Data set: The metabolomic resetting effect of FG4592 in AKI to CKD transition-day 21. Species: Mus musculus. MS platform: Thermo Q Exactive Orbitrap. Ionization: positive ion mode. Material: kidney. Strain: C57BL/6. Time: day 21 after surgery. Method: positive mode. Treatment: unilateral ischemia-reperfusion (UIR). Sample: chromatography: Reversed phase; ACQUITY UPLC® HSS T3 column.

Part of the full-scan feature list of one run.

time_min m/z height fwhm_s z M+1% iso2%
3.85 213.1 5.4e5 15 - - -
3.85 217.1 5.1e5 18 - - -
3.85 137.1 3.9e5 24 - - -
3.85 152.1 3.2e5 6 - - -
3.85 156.1 2.1e5 9 - - -
3.88 123.1 2.6e6 7 1 9 -
3.88 83.1 4.6e5 22 - - -
3.88 221.2 2.5e5 22 - - -
3.88 179.1 2.4e5 19 - - -
3.88 135.1 2.3e5 12 - - -
3.88 167.1 2.3e5 6 - - -
3.88 112.1 2.2e5 62 - - -
3.90 264.1 1.5e6 15 1 12 -
3.90 183.0 9.0e5 6 - - -
3.90 138.1 6.2e5 34 - - -
3.90 199.2 5.8e5 10 - - -
3.90 140.0 3.7e5 19 - - -
3.90 147.1 2.3e5 12 - - -
3.92 205.1 2.5e6 18 1 12 5
3.92 127.0 2.3e6 10 1 14 -
3.92 176.0 7.8e5 6 - - -
3.92 246.1 6.3e5 29 1 15 -
3.92 166.1 5.0e5 28 1 16 -
3.92 147.0 4.5e5 125 - - -
3.92 151.1 4.3e5 6 - - -
3.92 99.0 2.9e5 13 - - -
3.92 167.1 2.9e5 9 - - -
3.92 331.3 2.3e5 131 - - -
3.95 113.0 2.4e6 12 - - -
3.95 171.1 1.9e6 7 - - -
3.95 182.1 8.2e5 7 - - -
3.95 107.1 5.5e5 59 - - -
3.95 221.1 5.3e5 35 - - -
3.95 158.1 4.2e5 10 - - -
3.95 120.1 3.6e5 6 - - -
3.95 125.1 3.3e5 50 - - -
3.95 115.1 2.6e5 12 - - -
3.97 123.1 2.5e6 10 - - -
3.97 130.1 6.1e5 6 - - -
3.97 153.1 4.1e5 19 - - -
